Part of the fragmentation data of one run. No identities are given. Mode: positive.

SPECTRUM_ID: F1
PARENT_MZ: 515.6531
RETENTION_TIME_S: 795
m/e	relative abundance
435.3333	999
436.3056	640
496.1155	576
304.9594	521
472.4592	299
434.5330	293
395.3654	226
471.1154	196
243.2406	196
454.4905	194
498.2714	168
400.9907	141
345.0529	89
471.4100	65
485.3023	47
379.0203	44
//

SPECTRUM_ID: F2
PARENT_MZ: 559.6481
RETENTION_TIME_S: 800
m/e	relative abundance
439.3354	999
440.3259	257
479.3153	246
480.3444	104
455.3256	55
441.3319	38
239.0434	29
391.1982	27
543.3064	21
471.2688	20
//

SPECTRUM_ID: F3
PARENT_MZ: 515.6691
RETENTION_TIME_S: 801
m/e	relative abundance
395.3194	999
435.1810	401
435.3330	256
497.3707	232
396.2853	195
436.2247	171
257.1837	151
479.3323	134
498.2788	115
456.3720	100
475.1467	100
397.3374	85
142.8793	80
359.1084	74
284.2245	73
391.2699	71
496.2814	65
470.2721	64
507.7718	60
339.2406	57
411.3530	56
354.3030	54
//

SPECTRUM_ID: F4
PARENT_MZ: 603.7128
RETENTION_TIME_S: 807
m/e	relative abundance
483.3438	999
484.3295	285
523.3644	226
524.2554	38
517.2544	35
585.4265	28
499.3121	28
558.3904	26
265.0497	26
439.3832	25
557.3750	23
543.3000	23
239.0332	23
560.2963	21
515.1992	21
//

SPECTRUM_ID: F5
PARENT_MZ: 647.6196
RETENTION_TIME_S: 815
m/e	relative abundance
527.3608	999
528.3115	247
567.2556	111
630.3285	57
629.2667	45
529.3433	44
611.3366	39
601.2694	25
568.3558	22
//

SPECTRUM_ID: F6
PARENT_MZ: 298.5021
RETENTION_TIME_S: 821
m/e	relative abundance
279.1976	999
237.1209	851
213.1779	745
285.2449	654
255.0219	602
113.0531	359
186.2097	351
250.9906	327
173.2096	326
160.9902	320
162.9905	287
241.0530	258
245.2715	218
281.1465	186
117.0835	140
270.2404	136
105.0523	101
//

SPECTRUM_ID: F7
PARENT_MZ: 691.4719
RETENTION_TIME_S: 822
m/e	relative abundance
571.3525	999
689.4513	394
572.3988	278
607.3068	222
611.3022	149
563.3140	80
413.2380	77
585.3124	73
573.3857	73
577.1957	65
645.2836	62
409.2874	62
587.2327	52
410.2563	48
350.1129	46
613.2363	35
436.2000	31
673.2651	31
632.3228	31
644.1444	30
437.7064	30
511.2393	29
//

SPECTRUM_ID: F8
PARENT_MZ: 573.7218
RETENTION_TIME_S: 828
m/e	relative abundance
556.4142	999
555.3752	801
557.4589	607
538.4263	490
529.3997	235
292.1471	227
499.2097	225
455.2883	224
456.3046	201
277.1498	194
377.1381	186
535.7124	186
473.3277	184
539.5183	184
282.1105	182
425.2266	177
283.1613	174
280.1945	174
554.1494	171
539.2884	171
529.2385	166
271.3358	165
//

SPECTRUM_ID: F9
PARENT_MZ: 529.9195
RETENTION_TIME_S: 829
m/e	relative abundance
525.3235	999
510.4445	941
486.3426	899
401.1875	739
524.7877	672
524.2711	568
485.0666	544
509.4027	488
525.5504	468
520.7721	448
473.2776	425
471.1448	424
481.3278	419
456.2949	415
508.3826	401
242.9905	382
481.5223	375
526.7141	373
507.2964	369
271.0406	357
512.5039	356
489.1766	344
//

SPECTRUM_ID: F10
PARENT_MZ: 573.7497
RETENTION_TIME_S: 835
m/e	relative abundance
556.4901	999
557.4905	660
538.4378	519
280.2386	400
539.4861	324
276.2844	132
277.2728	122
376.3365	110
295.2097	98
455.2405	84
555.3064	83
260.1411	81
259.1718	80
510.4882	78
526.4506	72
394.3354	68
556.0547	65
544.5492	59
527.2275	53
293.1595	52
403.2872	50
431.0536	46
//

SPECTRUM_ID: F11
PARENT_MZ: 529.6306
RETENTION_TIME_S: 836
m/e	relative abundance
510.3373	999
511.3520	887
483.2309	830
513.3927	825
401.1815	776
485.1585	719
512.3265	548
387.1765	544
482.2245	470
487.0908	439
217.0309	344
359.2222	300
484.1815	298
447.2219	292
158.9906	290
495.2657	281
487.6730	280
527.2869	278
469.2147	276
271.2310	267
402.2330	266
493.2602	253
//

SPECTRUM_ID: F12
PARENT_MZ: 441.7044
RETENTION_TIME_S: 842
m/e	relative abundance
423.3329	999
422.3353	488
424.3253	431
345.2834	375
337.1553	295
395.2490	217
399.2311	211
194.9907	160
267.1859	154
235.0885	152
247.1383	146
289.1145	145
189.1591	144
331.2036	144
408.3195	136
215.1623	136
425.3493	135
269.2173	126
271.1063	125
203.2242	123
368.2303	120
191.1130	118
//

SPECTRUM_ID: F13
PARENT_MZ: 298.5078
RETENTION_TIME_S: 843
m/e	relative abundance
278.2474	999
279.1469	858
262.3030	750
285.8099	456
212.9906	447
255.1469	438
280.1780	341
200.1779	337
281.2700	328
273.9295	288
201.1152	237
253.1153	230
216.1781	230
261.2177	230
268.2710	222
243.2719	208
191.2088	198
203.1467	191
282.8656	171
293.1154	165
//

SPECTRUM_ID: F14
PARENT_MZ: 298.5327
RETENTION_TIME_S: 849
m/e	relative abundance
133.0835	999
279.1350	645
123.1442	418
255.2095	391
268.3032	356
166.0839	304
165.0836	271
169.1349	244
215.1463	136
189.0843	112
168.9263	82
//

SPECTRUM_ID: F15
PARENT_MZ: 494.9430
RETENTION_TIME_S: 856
m/e	relative abundance
270.2852	999
271.2723	212
477.3006	187
478.2394	97
283.1368	96
433.3494	92
255.1431	91
476.3638	90
421.2618	77
477.0723	75
447.3047	72
242.2356	71
381.0412	69
479.2354	69
478.5070	68
352.1785	65
455.1110	65
240.1471	63
197.0839	61
393.3284	60
454.2357	56
452.3368	56
//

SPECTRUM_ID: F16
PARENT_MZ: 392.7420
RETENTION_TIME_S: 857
m/e	relative abundance
148.9903	999
279.0903	483
167.0029	261
281.1696	242
150.0073	106
260.7597	94
112.8988	83
113.1126	82
260.1635	75
280.0187	49
305.0847	38
259.7235	38
282.0839	34
377.0530	31
251.0712	26
365.4287	26
267.8990	25
374.9948	24
375.2240	24
278.2362	23
268.0802	23
185.8973	20
//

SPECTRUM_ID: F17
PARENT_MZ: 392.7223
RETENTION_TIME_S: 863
m/e	relative abundance
149.0065	999
279.0518	546
167.0057	315
281.1163	168
268.1360	164
260.7386	124
113.1076	86
260.1149	70
280.0495	69
150.0154	60
376.3271	47
267.0220	41
211.1204	37
259.2412	35
269.1669	32
195.0382	31
168.0262	31
373.3811	31
251.0934	30
332.1046	29
313.3115	29
295.2413	25
//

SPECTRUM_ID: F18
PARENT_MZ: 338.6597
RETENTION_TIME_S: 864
m/e	relative abundance
321.2841	999
303.2797	755
304.2635	202
322.3467	150
240.2092	120
163.1919	115
198.1229	83
111.0571	72
268.2903	72
282.2289	70
153.1077	69
135.0942	68
191.2379	65
219.2163	62
137.0976	60
125.1223	60
296.3362	52
109.1279	52
254.2443	49
193.1791	43
223.1400	40
177.1211	36
//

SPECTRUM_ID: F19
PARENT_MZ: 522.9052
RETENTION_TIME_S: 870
m/e	relative abundance
298.3231	999
270.3064	731
299.3376	220
271.2739	125
296.2521	43
255.0901	41
423.2126	40
419.2994	34
477.2940	33
300.2748	31
379.1664	25
429.3661	22
505.1812	22
450.1469	21
284.1012	21
349.3968	20
//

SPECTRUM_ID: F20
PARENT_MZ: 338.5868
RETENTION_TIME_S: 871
m/e	relative abundance
321.3057	999
303.2446	706
135.0899	114
247.1444	114
268.2907	103
296.2891	101
319.2394	92
265.0558	90
304.2717	86
177.1103	72
149.1198	63
191.0796	61
163.0775	58
222.9840	58
160.0531	57
198.1287	57
267.0845	55
209.2328	53
111.1097	52
322.2347	50
226.1190	50
212.1716	49
//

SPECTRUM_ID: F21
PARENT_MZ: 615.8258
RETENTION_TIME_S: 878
m/e	relative abundance
335.1795	999
195.0515	256
336.1735	180
337.1636	27
303.1382	21
//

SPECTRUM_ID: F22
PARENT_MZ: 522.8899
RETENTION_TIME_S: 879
m/e	relative abundance
298.3679	999
465.3926	489
296.3260	471
297.2206	404
299.3511	387
477.3373	181
407.2480	174
283.1047	164
504.1683	154
335.2842	149
406.2694	121
271.2359	98
428.2722	94
505.3386	94
461.3031	89
421.1635	78
506.4254	76
226.9633	74
506.2294	73
503.2535	71
393.2555	69
493.3369	66
//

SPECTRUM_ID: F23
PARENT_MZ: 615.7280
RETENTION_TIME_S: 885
m/e	relative abundance
335.1919	999
195.1025	173
336.1943	110
357.9904	65
356.9718	60
596.5016	59
415.1924	56
597.3701	36
557.3054	31
358.9666	30
355.9433	28
598.0719	27
196.0734	27
371.0771	26
334.1989	24
315.1932	23
593.1282	22
599.5026	21
278.0843	20
//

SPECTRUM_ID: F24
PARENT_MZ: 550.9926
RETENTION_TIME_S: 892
m/e	relative abundance
298.3559	999
535.3745	468
283.1250	48
296.3015	40
533.2502	35
505.2856	31
534.3479	31
481.8438	29
532.4111	28
194.9903	25
394.3656	24
393.1329	23
300.3417	21
531.4401	20
//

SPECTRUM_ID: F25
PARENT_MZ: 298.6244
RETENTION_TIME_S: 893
m/e	relative abundance
268.1718	999
270.2634	900
242.1784	678
281.1154	404
226.1150	352
212.9278	287
213.1240	133
141.0823	111
251.1093	85
265.0200	67
137.1741	59
//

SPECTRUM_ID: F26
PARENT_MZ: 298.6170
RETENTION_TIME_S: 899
m/e	relative abundance
159.2094	999
268.3295	436
256.0533	344
270.0965	306
269.1780	281
270.2539	280
267.9591	233
221.2666	107
253.1463	100
//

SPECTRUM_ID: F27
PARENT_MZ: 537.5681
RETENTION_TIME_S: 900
m/e	relative abundance
255.1200	999
197.1321	277
256.1192	225
213.0795	55
491.3387	51
520.4353	43
497.2104	27
407.3130	21
199.1186	21
//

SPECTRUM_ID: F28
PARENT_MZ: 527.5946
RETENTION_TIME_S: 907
m/e	relative abundance
509.3354	999
327.1638	895
255.1059	725
443.2634	671
491.3427	415
510.3236	331
492.4043	242
508.3456	210
511.2897	202
482.3336	175
525.3419	169
444.2047	163
411.2134	155
256.1433	154
283.2443	147
197.0851	147
459.2558	130
213.1662	128
510.0749	115
369.0580	113
453.3164	97
481.5167	96
//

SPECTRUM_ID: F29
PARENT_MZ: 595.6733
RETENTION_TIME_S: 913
m/e	relative abundance
313.1937	999
255.1431	272
271.1228	163
314.1439	160
213.1114	42
315.1661	34
256.1223	29
//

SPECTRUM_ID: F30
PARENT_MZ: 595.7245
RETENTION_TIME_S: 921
m/e	relative abundance
313.1714	999
255.1066	269
271.0952	200
314.1422	175
577.2748	50
315.1747	32
256.1246	30
549.4204	24
213.0860	23
509.3054	21
//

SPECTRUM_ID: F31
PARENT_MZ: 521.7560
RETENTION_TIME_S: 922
m/e	relative abundance
461.3527	999
239.0939	578
504.3698	252
505.4218	195
240.0615	184
462.3211	166
503.2745	125
463.3179	111
349.0995	101
477.1174	91
270.3273	71
502.3665	70
329.0847	70
512.5238	62
352.7621	61
391.1721	58
419.2734	58
300.1618	56
475.2853	55
444.3030	51
321.2390	50
511.1177	50
//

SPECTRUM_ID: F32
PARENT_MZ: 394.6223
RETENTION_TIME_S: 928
m/e	relative abundance
134.1176	999
323.2518	349
322.1726	222
135.1396	131
282.1995	92
324.1995	72
268.1224	52
252.1295	43
308.2358	37
378.2741	34
119.0214	26
336.1484	25
133.0728	24
208.0218	22
210.1153	21
//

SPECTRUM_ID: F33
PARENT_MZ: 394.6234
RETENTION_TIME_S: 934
m/e	relative abundance
134.0805	999
323.2158	469
322.2435	301
135.1115	108
324.2169	94
336.2541	84
268.0940	53
282.1143	38
308.2618	38
337.2569	34
162.0996	33
269.1588	29
252.1666	28
267.1641	24
375.2990	21
350.0843	20
//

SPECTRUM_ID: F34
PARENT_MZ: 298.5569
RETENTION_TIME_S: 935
m/e	relative abundance
225.1197	999
235.1781	802
268.2095	794
179.0838	715
237.8968	653
256.1938	557
252.8655	540
278.0843	420
245.1156	332
243.0529	331
252.2077	287
279.2041	132
251.1215	116
//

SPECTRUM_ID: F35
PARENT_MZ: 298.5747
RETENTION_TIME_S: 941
m/e	relative abundance
236.9705	999
219.2102	909
270.2870	653
209.1467	492
282.3342	349
269.3341	335
268.0964	311
280.1157	196
252.7705	125
//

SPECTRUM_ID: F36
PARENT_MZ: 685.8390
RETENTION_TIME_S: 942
m/e	relative abundance
611.2941	999
683.2684	673
684.2225	624
670.3967	621
405.2201	592
429.2636	543
419.1584	521
668.4698	491
641.1267	453
627.2754	414
680.8925	399
615.5214	385
352.3032	366
597.4590	332
640.1160	313
613.3031	309
675.7441	302
669.3343	283
547.2094	271
453.1794	271
681.4141	264
553.2720	257
//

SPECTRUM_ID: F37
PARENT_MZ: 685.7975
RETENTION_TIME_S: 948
m/e	relative abundance
429.2531	999
430.2413	209
371.2180	180
611.4310	83
575.6476	83
599.2432	82
669.4142	66
387.0521	63
600.1401	62
329.1906	60
633.4282	59
388.1695	58
301.3343	54
489.2534	47
444.3030	46
390.1780	46
683.3257	42
604.2723	39
622.9595	38
515.3065	38
555.1157	38
214.0531	37
//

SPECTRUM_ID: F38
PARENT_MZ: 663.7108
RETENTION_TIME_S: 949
m/e	relative abundance
607.2988	999
551.3060	882
552.2740	355
608.2550	233
495.2125	199
496.2746	155
549.2950	148
553.3221	77
543.3483	72
336.1534	50
550.2838	46
608.5564	31
661.4553	31
497.2560	24
481.2313	23
439.3024	21
602.4251	21
//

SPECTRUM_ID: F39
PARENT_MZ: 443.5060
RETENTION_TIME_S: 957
m/e	relative abundance
399.1993	999
385.2528	722
427.1892	572
319.1946	568
416.3395	502
357.1794	473
203.0299	451
415.3025	443
291.1266	397
425.2935	381
441.4042	366
304.2101	358
283.1862	349
311.2130	325
149.1343	308
315.1997	306
323.2105	306
261.1368	293
197.0836	276
189.0486	274
247.1898	265
308.8253	254
//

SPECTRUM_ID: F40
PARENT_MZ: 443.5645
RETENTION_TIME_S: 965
m/e	relative abundance
291.1215	999
416.2563	973
261.0963	893
425.2661	820
415.2604	807
385.2440	596
397.1654	548
427.2984	533
441.3613	468
424.4017	466
319.1754	382
159.1298	366
185.1395	352
441.1529	351
318.2415	328
399.1217	326
275.8172	321
173.1538	303
399.2935	301
423.3446	301
367.4090	280
417.3134	278
//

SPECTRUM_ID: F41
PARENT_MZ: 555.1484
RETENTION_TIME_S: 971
m/e	relative abundance
519.3793	999
520.4016	256
461.3774	216
313.1102	79
471.3369	63
521.3519	50
273.0531	45
511.1662	33
487.2545	32
539.3800	32
462.3299	29
536.2798	29
538.5092	26
237.0755	23
275.0831	23
537.5212	21
355.1720	20
//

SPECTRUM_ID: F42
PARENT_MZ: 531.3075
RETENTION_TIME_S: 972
m/e	relative abundance
493.3770	999
494.3414	437
529.3799	212
349.1462	178
436.2892	169
435.3701	157
483.3400	130
273.0944	121
512.3527	117
515.3062	114
369.3536	100
297.2360	79
487.2602	77
474.2537	73
237.1158	67
385.1825	66
358.8664	63
464.7249	61
495.3096	60
465.1492	58
403.3293	58
226.8741	56
//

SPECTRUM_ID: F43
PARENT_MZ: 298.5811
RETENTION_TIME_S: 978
m/e	relative abundance
280.9908	999
138.9597	981
234.0754	741
270.3349	533
252.9667	426
129.0532	421
100.1158	302
296.8329	126
165.1115	79
212.9863	53
//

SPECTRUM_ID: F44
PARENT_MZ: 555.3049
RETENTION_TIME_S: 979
m/e	relative abundance
519.3767	999
520.3892	273
461.3975	131
327.1211	128
313.1755	98
511.1574	95
371.1210	82
539.4115	79
537.3273	65
507.4181	52
536.3422	49
553.2609	47
471.3490	43
237.1425	42
273.1015	39
521.3024	33
535.3292	27
255.2180	27
491.4039	25
495.3950	25
512.2194	24
328.2170	23
//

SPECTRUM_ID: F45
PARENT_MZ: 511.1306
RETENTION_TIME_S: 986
m/e	relative abundance
283.1972	999
495.3015	898
327.1611	728
493.2564	577
465.1628	544
492.3656	445
494.3945	398
227.0331	366
491.3215	362
467.2619	316
464.3237	295
463.2763	231
443.2737	186
453.3281	167
323.1870	164
466.1744	159
343.1011	155
407.3118	155
365.3289	155
343.7609	152
422.4792	139
301.1681	137
//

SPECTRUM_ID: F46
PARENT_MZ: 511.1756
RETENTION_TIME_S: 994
m/e	relative abundance
495.3262	999
283.1120	959
327.1820	786
493.3873	722
465.2972	520
492.4500	370
467.2275	339
491.3221	316
494.2682	253
507.2951	236
226.9916	234
463.2348	191
509.2696	187
427.2315	163
256.2057	154
343.7726	148
465.8817	143
221.1545	142
449.3389	141
476.2880	136
343.0903	135
443.4079	130
//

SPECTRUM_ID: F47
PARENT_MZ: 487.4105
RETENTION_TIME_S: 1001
m/e	relative abundance
305.1391	999
429.2225	602
430.2439	417
229.1111	411
470.4153	398
469.3555	381
485.3663	371
471.2246	320
273.1404	273
261.2032	270
445.2728	252
346.1468	242
403.2281	238
431.2902	230
345.2760	227
440.9626	220
468.3024	219
367.2186	218
467.3977	213
165.0326	194
428.4579	194
401.2055	184
//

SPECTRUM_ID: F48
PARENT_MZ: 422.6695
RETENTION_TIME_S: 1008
m/e	relative abundance
336.2315	999
337.2396	420
134.0913	300
148.0978	153
322.2409	128
350.2726	111
351.2763	82
377.2804	62
338.2549	43
323.1905	36
149.0895	29
195.0466	24
336.8359	20
//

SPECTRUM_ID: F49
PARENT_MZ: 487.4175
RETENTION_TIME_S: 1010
m/e	relative abundance
429.2584	999
305.1130	907
431.3163	612
485.3440	492
442.3003	485
441.1939	483
469.4189	460
471.2629	432
470.2187	361
403.2339	334
376.2084	319
443.3242	312
264.0625	268
316.7740	267
469.1534	247
458.1782	242
261.0992	227
344.1157	223
395.4594	223
315.1274	207
413.2329	202
425.0715	196
//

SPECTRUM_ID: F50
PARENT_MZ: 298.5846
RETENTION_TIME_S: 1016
m/e	relative abundance
252.7906	999
268.1786	610
212.9594	359
256.0847	326
279.0213	274
271.3027	224
254.1154	190
248.1468	132
//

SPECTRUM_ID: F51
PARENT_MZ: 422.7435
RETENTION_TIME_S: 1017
m/e	relative abundance
336.2425	999
337.2440	369
322.2557	134
148.0965	130
350.3008	112
134.1419	103
351.2854	61
338.3108	61
321.1509	47
195.0229	41
296.1705	40
162.1293	37
378.2203	37
365.2481	36
323.2863	27
405.1219	26
176.2000	24
377.1020	23
//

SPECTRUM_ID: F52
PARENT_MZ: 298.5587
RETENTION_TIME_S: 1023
m/e	relative abundance
270.2718	999
212.8967	710
253.0529	398
197.1470	290
201.1147	105
238.1783	74
241.2714	39
//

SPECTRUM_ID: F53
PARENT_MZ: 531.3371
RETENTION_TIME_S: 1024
m/e	relative abundance
529.3657	999
473.2942	309
487.2680	282
513.0624	249
515.2862	241
362.8997	225
474.1720	209
512.4742	207
349.2072	206
373.1674	201
483.3790	198
471.2920	192
349.0235	176
513.2145	169
484.2596	160
489.3206	158
396.8436	150
485.2824	149
475.4200	142
486.1266	136
511.2198	134
515.0548	133
//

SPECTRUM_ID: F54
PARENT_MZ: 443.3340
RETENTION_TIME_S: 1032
m/e	relative abundance
261.1721	999
385.2041	953
311.2904	693
424.2064	562
399.2479	505
382.3683	448
306.8705	429
397.2062	365
441.2227	345
423.4038	325
425.1685	310
383.2864	306
262.0382	284
373.1852	279
249.0361	272
423.1768	256
357.0812	255
189.0991	233
407.3548	233
217.1246	232
315.0316	226
203.2016	201
//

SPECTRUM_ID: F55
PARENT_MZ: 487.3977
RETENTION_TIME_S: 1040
m/e	relative abundance
305.0666	999
485.3087	968
441.2408	860
471.2854	819
264.0865	652
429.2669	600
467.2601	440
470.3212	399
469.2990	332
175.0150	328
359.1130	323
443.3254	310
430.2925	308
188.9940	300
427.3040	299
468.2069	294
439.3041	275
229.0480	263
259.2034	250
428.2916	236
256.2859	227
420.7861	225
//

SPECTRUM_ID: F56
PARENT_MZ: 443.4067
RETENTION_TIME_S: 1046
m/e	relative abundance
261.0717	999
311.2502	754
385.1643	751
357.0948	734
399.0689	642
259.2110	594
425.2346	489
306.8491	462
423.3445	386
387.2404	380
335.9290	352
341.2254	327
315.0845	320
338.9604	317
288.8060	316
374.4612	303
427.1870	302
399.3108	300
340.0844	287
384.3674	270
226.8605	270
386.2757	266
//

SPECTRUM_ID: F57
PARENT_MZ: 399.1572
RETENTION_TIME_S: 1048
m/e	relative abundance
299.0693	999
311.3226	918
198.9961	436
296.3253	418
382.4158	393
341.4015	390
338.3618	383
342.2830	319
379.2169	311
381.3180	309
130.1390	299
217.0463	291
281.0265	281
283.2509	234
189.0712	214
310.2947	200
253.1162	197
356.1697	187
315.1786	182
397.4493	182
374.3772	178
147.0413	170
//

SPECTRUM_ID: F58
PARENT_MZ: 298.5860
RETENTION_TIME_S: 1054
m/e	relative abundance
147.9595	999
239.0529	728
270.3027	413
252.9666	339
253.1192	336
249.7982	203
119.0473	118
254.0625	30
//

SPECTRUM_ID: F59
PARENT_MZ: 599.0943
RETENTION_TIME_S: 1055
m/e	relative abundance
597.0084	999
555.2807	542
415.2001	402
581.2140	298
371.1160	282
556.2540	265
512.3065	263
597.3512	255
529.1853	230
583.1259	208
219.0735	198
515.3040	196
407.3839	195
537.1600	189
551.3678	179
449.2569	174
580.6430	155
579.3700	155
343.1975	151
553.3915	148
221.1282	146
539.4407	136
//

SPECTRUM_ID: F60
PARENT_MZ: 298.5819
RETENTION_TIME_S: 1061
m/e	relative abundance
157.0213	999
270.3030	685
251.9928	566
247.7536	496
217.2395	423
220.0521	338
294.7393	298
148.0206	229
200.0724	109
//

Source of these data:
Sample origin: Fungi
Mass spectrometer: amaZon X
Study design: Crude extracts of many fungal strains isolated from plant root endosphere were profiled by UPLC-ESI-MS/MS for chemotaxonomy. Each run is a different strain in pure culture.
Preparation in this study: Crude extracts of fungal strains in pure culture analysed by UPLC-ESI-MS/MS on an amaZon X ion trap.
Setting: root endosphere isolate
Material: crude extract of pure fungal culture
Method: UPLC-ESI-MS/MS, amaZon X
Title: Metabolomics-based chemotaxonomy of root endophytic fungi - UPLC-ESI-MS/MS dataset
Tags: Endophytes, Fungi
